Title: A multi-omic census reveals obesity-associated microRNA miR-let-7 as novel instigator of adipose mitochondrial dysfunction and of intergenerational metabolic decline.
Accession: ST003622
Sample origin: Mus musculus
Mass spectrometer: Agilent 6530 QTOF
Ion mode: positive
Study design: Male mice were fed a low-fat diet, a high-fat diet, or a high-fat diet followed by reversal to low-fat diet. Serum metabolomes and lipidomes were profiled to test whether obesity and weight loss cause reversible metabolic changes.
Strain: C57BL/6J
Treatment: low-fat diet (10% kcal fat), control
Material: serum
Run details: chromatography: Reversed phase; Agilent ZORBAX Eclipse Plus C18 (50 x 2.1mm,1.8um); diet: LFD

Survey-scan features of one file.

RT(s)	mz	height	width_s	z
115	124.029	1.2e3	4	-
115	367.065	1.1e3	3	-
115	373.074	9.2e2	3	-
116	61.008	3.6e3	5	-
116	113.964	2.8e3	5	-
116	189.009	2.2e3	3	-
116	242.028	1.2e3	4	-
116	185.039	8.9e2	5	-
116	282.026	7.9e2	5	-
116	331.033	7.8e2	2	-
116	172.956	3.0e3	17	-
116	174.953	1.1e3	11	-
116	411.034	9.1e2	3	-
116	277.026	8.6e2	2	-
116	174.957	1.1e3	10	-
116	221.023	1.0e3	6	-
116	130.080	7.4e2	2	-
117	200.086	1.6e3	4	-
117	230.155	8.3e2	4	-
117	126.019	7.2e2	2	-
117	188.051	9.6e2	4	-
117	922.334	9.2e2	3	-
117	175.018	2.2e3	7	-
117	158.080	1.1e3	3	-
117	386.132	8.2e2	2	-
118	274.096	7.7e2	3	-
118	154.083	4.4e3	3	-
118	203.051	3.1e3	3	-
118	366.132	1.7e3	4	-
118	87.175	9.3e2	4	-
118	391.201	7.1e2	2	-
119	232.027	1.9e3	4	-
119	353.094	1.6e3	4	-
119	156.046	1.6e3	2	-
119	448.210	1.5e3	3	-
119	301.145	1.1e3	3	-
119	440.230	1.1e3	3	-
119	549.347	1.1e3	2	-
119	492.171	9.6e2	2	-
119	418.249	1.8e3	3	-
119	216.052	1.5e3	6	-
119	432.237	1.3e3	3	-
119	317.117	1.1e3	3	-
119	363.120	8.2e2	3	-
119	216.049	1.5e3	2	-
119	329.145	8.8e2	3	-
119	419.312	7.1e2	6	-
120	504.260	1.3e3	4	-
120	413.105	9.6e2	2	-
120	175.119	7.8e2	6	-
120	364.130	9.4e2	4	-
120	349.106	8.0e2	2	-
120	251.064	3.8e3	4	1
120	193.098	1.7e3	4	-
120	252.636	8.3e2	3	-
120	231.169	7.5e2	3	-
121	113.035	3.9e3	3	-
121	99.045	1.6e3	4	-
121	387.042	8.5e2	3	-
121	122.962	7.7e2	3	-
121	147.112	7.3e2	5	-
121	117.054	2.1e3	4	-
121	428.078	2.1e3	4	-
121	189.009	7.6e2	4	-
122	182.079	1.6e3	2	-
122	64.082	8.5e2	29	-
122	84.961	7.8e2	4	-
122	110.011	1.1e3	4	-
122	130.046	9.6e2	7	-
122	174.121	7.3e2	4	-
122	314.130	1.9e3	3	-
123	316.136	2.2e3	5	1
123	136.053	2.2e3	5	-
123	158.962	2.2e3	7	-
123	101.078	8.2e2	5	-
123	234.134	8.2e2	3	-
123	154.969	7.9e2	2	-
123	223.070	2.5e3	3	-
123	195.993	1.4e3	5	-
123	124.087	7.4e2	4	-
124	186.074	1.3e3	4	-
124	196.096	1.2e3	3	-
124	174.954	1.4e3	8	-
124	163.060	1.3e3	4	-
124	224.998	1.2e3	6	-
124	223.991	1.1e3	3	-
124	147.108	9.5e2	3	-
125	105.053	2.6e3	2	-
125	335.027	1.6e3	3	-
125	72.937	7.7e2	6	-
125	442.093	7.7e2	3	-
125	313.042	3.0e3	3	-
125	127.038	2.7e3	4	-
125	329.010	2.1e3	3	-
125	274.127	1.9e3	4	-
125	59.052	1.8e3	4	-
125	103.038	1.2e3	10	-
125	216.048	1.1e3	2	-
125	258.005	1.0e3	3	-
125	197.997	8.1e2	5	-
